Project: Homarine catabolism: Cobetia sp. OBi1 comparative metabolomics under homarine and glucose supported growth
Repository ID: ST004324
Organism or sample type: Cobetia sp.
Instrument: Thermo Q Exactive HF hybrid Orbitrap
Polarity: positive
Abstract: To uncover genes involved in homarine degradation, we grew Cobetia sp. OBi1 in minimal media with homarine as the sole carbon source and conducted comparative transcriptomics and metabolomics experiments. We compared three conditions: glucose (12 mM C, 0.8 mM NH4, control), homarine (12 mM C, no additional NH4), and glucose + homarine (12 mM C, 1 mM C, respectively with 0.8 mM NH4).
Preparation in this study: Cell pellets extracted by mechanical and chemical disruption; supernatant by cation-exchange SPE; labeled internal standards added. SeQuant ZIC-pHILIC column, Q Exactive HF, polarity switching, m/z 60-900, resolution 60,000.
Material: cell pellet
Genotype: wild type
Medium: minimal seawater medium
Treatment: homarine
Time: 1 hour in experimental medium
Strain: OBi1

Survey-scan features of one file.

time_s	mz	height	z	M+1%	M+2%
61	199.049	1.5e4	-	-	-
61	220.170	1.5e4	-	-	-
61	360.181	1.2e4	-	-	-
61	150.128	1.1e4	-	-	-
61	372.962	9.5e3	-	-	-
61	114.128	9.1e3	-	-	-
61	124.040	8.0e3	-	-	-
62	354.940	1.3e4	-	-	-
62	108.045	7.9e3	-	-	-
62	282.031	7.8e3	-	-	-
63	158.097	1.4e4	-	-	-
63	135.048	1.1e4	-	-	-
63	552.871	1.0e4	-	-	-
63	164.137	9.5e3	-	-	-
63	371.327	7.8e3	-	-	-
64	294.952	1.9e4	-	-	-
64	172.153	1.5e4	-	-	-
65	150.092	1.0e4	-	-	-
66	336.327	1.2e4	-	-	-
66	186.186	7.9e3	-	-	-
67	461.273	8.7e3	-	-	-
67	166.086	8.5e3	-	-	-
68	438.379	1.3e4	-	-	-
68	168.123	1.0e4	-	-	-
68	251.985	1.0e4	-	-	-
69	143.082	9.9e3	-	-	-
69	377.005	9.7e3	-	-	-
69	442.869	9.7e3	-	-	-
69	140.986	9.2e3	-	-	-
71	164.107	1.0e4	-	-	-
71	319.055	1.0e4	-	-	-
72	199.181	1.4e4	-	-	-
72	243.207	1.2e4	-	-	-
72	474.894	1.2e4	-	-	-
72	384.359	1.1e4	-	-	-
72	526.432	1.0e4	-	-	-
72	456.884	8.1e3	-	-	-
72	424.364	7.9e3	-	-	-
73	363.088	8.9e3	-	-	-
73	310.926	8.3e3	-	-	-
73	95.019	8.0e3	-	-	-
76	221.898	8.4e3	-	-	-
79	139.076	8.3e3	-	-	-
80	396.110	9.9e3	-	-	-
80	663.454	8.5e3	-	-	-
82	318.192	1.3e4	-	-	-
82	218.154	1.0e4	-	-	-
82	306.182	8.4e3	-	-	-
82	152.107	8.1e3	-	-	-
82	359.205	7.8e3	-	-	-
83	778.560	9.0e4	1	48	-
83	738.529	7.4e4	1	39	16
83	792.576	5.4e4	1	57	-
83	780.575	4.1e4	1	38	-
83	764.544	3.9e4	1	55	-
83	563.504	3.2e4	1	50	-
83	766.559	2.1e4	-	-	-
83	549.488	1.9e4	-	-	-
83	678.508	1.4e4	-	-	-
83	735.518	1.4e4	-	-	-
83	589.520	1.4e4	-	-	-
83	679.510	1.3e4	-	-	-
83	302.197	1.0e4	-	-	-
84	427.141	1.1e4	-	-	-
84	182.191	9.6e3	-	-	-
84	174.186	9.2e3	-	-	-
84	144.102	8.6e3	-	-	-
85	744.517	8.1e3	-	-	-
85	120.091	8.0e3	-	-	-
86	241.060	3.2e4	-	-	-
86	123.100	1.0e4	-	-	-
86	270.149	9.9e3	-	-	-
86	150.027	9.4e3	-	-	-
87	718.538	4.6e4	1	42	-
87	756.518	3.6e4	-	-	-
87	744.554	3.5e4	1	38	-
87	688.492	1.6e4	-	-	-
87	702.214	1.2e4	-	-	-
87	702.507	1.1e4	-	-	-
87	332.186	1.1e4	-	-	-
87	664.492	1.0e4	-	-	-
87	297.192	8.4e3	-	-	-
88	554.177	2.2e4	1	50	-
88	628.195	2.2e4	-	-	-
88	466.176	1.5e4	-	-	-
88	492.406	1.5e4	-	-	-
88	312.041	1.4e4	-	-	-
88	243.055	1.3e4	-	-	-
88	447.348	1.2e4	-	-	-
89	436.343	4.1e4	1	31	-
89	560.471	2.7e4	-	-	-
89	391.285	2.7e4	-	-	-
89	596.465	1.3e4	-	-	-
89	858.525	9.3e3	-	-	-
89	870.526	8.0e3	-	-	-
90	812.656	4.8e4	1	62	18
90	840.688	3.9e4	1	74	-
90	494.260	2.3e4	-	-	-
90	844.510	1.9e4	1	57	-
90	466.229	1.6e4	-	-	-
